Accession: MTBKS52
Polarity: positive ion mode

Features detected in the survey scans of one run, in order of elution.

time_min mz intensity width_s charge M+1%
16.66 528.434 1.4e1 6 - -
16.66 124.089 1.1e1 7 - -
16.66 173.082 1.1e1 6 - -
16.67 436.355 5.2e1 5 - -
16.67 588.550 3.8e1 12 - -
16.67 619.603 3.7e1 4 - -
16.67 521.491 1.7e1 5 - -
16.67 265.971 1.7e1 5 - -
16.67 569.603 1.7e1 6 - -
16.68 707.509 1.5e1 4 - -
16.68 446.326 1.2e1 4 - -
16.68 564.555 5.2e1 3 - -
16.68 611.633 2.1e1 10 - -
16.68 542.570 2.0e1 8 - -
16.68 541.558 1.7e1 2 - -
16.69 567.569 3.4e1 14 - -
16.69 526.440 2.7e1 8 - -
16.69 718.717 2.7e1 6 - -
16.69 397.327 1.4e1 4 - -
16.70 182.192 4.8e1 3 - -
16.70 534.499 3.8e1 14 - -
16.70 603.577 3.7e1 4 - -
16.70 597.625 2.8e1 6 - -
16.70 726.702 2.4e1 9 - -
16.70 584.617 2.1e1 2 - -
16.70 129.992 1.9e1 3 - -
16.71 617.580 3.9e1 16 - -
16.71 587.523 3.2e1 4 - -
16.71 684.638 2.9e1 4 - -
16.71 556.603 2.1e1 4 - -
16.71 407.331 1.5e1 3 - -
16.72 610.633 4.7e1 8 - -
16.72 644.612 4.2e1 8 - -
16.72 591.564 3.7e1 7 - -
16.72 535.499 2.8e1 6 - -
16.72 217.114 2.8e1 3 - -
16.72 102.130 2.8e1 32 - -
16.72 385.299 2.4e1 6 - -
16.72 509.488 2.0e1 4 - -
16.72 523.510 1.7e1 8 - -
16.72 124.091 1.6e1 13 - -
16.72 250.187 1.6e1 3 - -
16.72 543.445 1.5e1 6 - -
16.72 477.421 1.4e1 6 - -
16.73 536.525 3.7e1 4 - -
16.73 615.551 3.6e1 4 - -
16.73 445.318 3.3e1 6 - -
16.73 626.572 3.0e1 6 - -
16.73 696.668 2.4e1 6 - -
16.73 558.495 2.2e1 5 - -
16.73 752.727 1.9e1 4 - -
16.73 715.206 1.1e1 5 - -
16.74 589.548 3.9e1 15 - -
16.74 559.500 2.2e1 4 - -
16.74 102.096 1.4e1 4 - -
16.74 226.959 1.1e1 5 - -
16.74 690.681 4.2e1 6 - -
16.74 633.613 3.9e1 5 - -
16.74 692.691 3.8e1 9 - -
16.74 526.530 3.0e1 9 - -
16.74 654.600 2.7e1 5 - -
16.74 584.508 2.4e1 13 - -
16.75 590.576 5.2e1 5 - -
16.75 554.566 4.6e1 4 - -
16.75 524.513 3.5e1 7 - -
16.75 570.494 2.3e1 4 - -
16.75 508.482 2.1e1 3 - -
16.75 440.365 1.6e1 5 - -
16.76 616.583 5.1e1 5 - -
16.76 660.642 4.6e1 5 - -
16.76 524.526 4.5e1 7 - -
16.76 602.570 4.3e1 7 - -
16.76 702.688 4.0e1 5 - -
16.76 686.645 3.9e1 6 - -
16.76 672.624 3.7e1 5 - -
16.76 588.555 3.5e1 5 - -
16.76 560.529 3.1e1 4 - -
16.76 673.629 3.0e1 4 - -
16.77 645.605 4.6e1 6 - -
16.77 629.585 4.3e1 8 - -
16.77 562.537 3.7e1 8 - -
16.77 551.531 3.3e1 7 - -
16.77 136.030 1.1e1 8 - -
16.78 637.645 4.1e1 4 - -
16.78 534.508 3.3e1 5 - -
16.78 663.659 3.0e1 3 - -
16.78 561.524 2.9e1 16 - -
16.78 613.558 2.2e1 7 - -
16.79 674.666 4.6e1 6 - -
16.79 565.551 4.5e1 12 - -
16.79 103.959 2.2e1 17 - -
16.79 331.214 1.2e1 4 - -
16.79 504.455 1.2e1 5 - -
16.79 560.510 3.6e1 4 - -
16.79 633.624 3.5e1 6 - -
16.79 510.504 3.2e1 6 - -
16.79 522.502 3.1e1 6 - -
16.79 597.613 3.1e1 11 - -
16.79 170.099 1.6e1 5 - -
16.79 611.529 1.5e1 5 - -
16.79 105.958 1.1e1 17 - -
16.79 496.405 1.1e1 5 - -
16.80 652.666 5.0e1 11 - -
16.80 616.573 4.5e1 5 - -
16.80 659.614 4.2e1 8 - -
16.80 313.244 3.6e1 3 - -
16.80 217.109 3.0e1 8 - -
16.80 112.089 1.7e1 8 - -
16.81 574.540 4.4e1 6 - -
16.81 654.626 4.3e1 4 - -
16.81 668.648 3.3e1 5 - -
16.81 520.490 3.0e1 10 - -
16.81 537.520 2.7e1 7 - -
16.81 570.479 2.6e1 3 - -
16.81 611.640 2.4e1 4 - -
16.81 612.641 2.2e1 4 - -
16.82 548.515 4.4e1 13 - -
16.82 357.270 4.3e1 7 - -
16.82 697.633 2.3e1 5 - -
16.82 569.593 1.8e1 5 - -
16.83 619.596 4.5e1 11 - -
16.83 678.688 4.1e1 4 - -
16.83 445.317 2.9e1 5 - -
16.83 508.481 2.9e1 4 - -
16.83 694.703 2.8e1 4 - -
16.83 473.359 2.3e1 7 - -
16.83 542.561 1.9e1 3 - -
16.83 743.646 1.5e1 6 - -
16.83 147.937 1.2e1 6 - -
16.84 634.635 4.9e1 3 - -
16.84 593.584 4.5e1 14 - -
16.84 688.670 4.4e1 13 - -
16.84 663.476 4.0e1 9 - -
16.84 750.532 2.9e1 5 - -
16.84 738.712 2.1e1 3 - -
16.84 583.613 2.0e1 6 - -
16.84 533.365 1.6e1 8 - -
16.85 536.172 4.7e1 5 - -
16.85 614.565 3.9e1 6 - -
16.85 537.176 3.8e1 5 - -
16.85 522.510 3.2e1 9 - -
16.85 718.695 2.9e1 3 - -
16.85 687.640 2.6e1 3 - -
16.85 541.131 2.0e1 4 - -
16.85 509.491 2.0e1 11 - -
16.85 355.295 2.0e1 5 - -
16.85 760.768 1.4e1 5 - -
16.85 494.474 2.4e1 4 - -
16.85 726.682 2.2e1 6 - -
16.85 712.663 2.1e1 4 - -
16.85 503.431 2.0e1 2 - -
16.86 623.634 4.1e1 3 - -
16.86 554.575 3.9e1 5 - -
16.86 706.680 3.8e1 4 - -
16.86 406.340 3.6e1 6 - -
16.86 385.292 3.2e1 8 - -
16.86 569.578 3.0e1 8 - -
16.86 556.586 2.3e1 5 - -
16.86 714.695 1.9e1 4 - -
16.86 493.451 1.5e1 7 - -
16.86 339.351 1.4e1 3 - -
16.87 603.560 4.0e1 6 - -
16.87 589.560 2.9e1 4 - -
16.87 544.489 1.8e1 5 - -
16.88 671.617 3.9e1 8 - -
16.88 602.572 3.7e1 2 - -
16.88 547.506 3.5e1 10 - -
16.88 562.547 3.4e1 4 - -
16.88 625.662 2.7e1 4 - -
16.88 701.693 1.9e1 3 - -
16.88 261.140 1.9e1 8 - -
16.88 341.271 1.9e1 8 - -
16.89 576.556 5.2e1 14 - -
16.89 540.551 5.0e1 9 - -
16.89 581.582 4.6e1 17 - -
16.89 538.534 4.6e1 19 - -
16.89 508.490 3.2e1 6 - -
16.89 601.546 3.0e1 5 - -
16.89 496.487 2.5e1 16 - -
16.89 751.542 2.5e1 7 - -
16.89 498.507 2.1e1 7 - -
16.89 555.563 2.1e1 5 - -
16.89 521.480 1.8e1 6 - -
16.89 492.459 1.3e1 8 - -
16.89 136.024 1.1e1 4 - -
16.90 690.679 4.2e1 3 - -
16.90 414.275 4.1e1 4 - -
16.90 574.532 4.1e1 7 - -
16.90 536.525 3.5e1 5 - -
16.90 525.525 2.5e1 5 - -
16.90 489.349 2.1e1 4 - -
16.90 774.739 2.0e1 5 - -
16.90 482.479 1.8e1 4 - -
16.90 708.499 1.4e1 5 - -
16.90 352.316 1.0e1 6 - -
16.90 647.623 4.4e1 8 - -
16.90 659.625 3.8e1 6 - -
16.90 575.532 3.5e1 7 - -
16.90 112.092 2.3e1 9 - -
16.90 545.496 2.3e1 11 - -
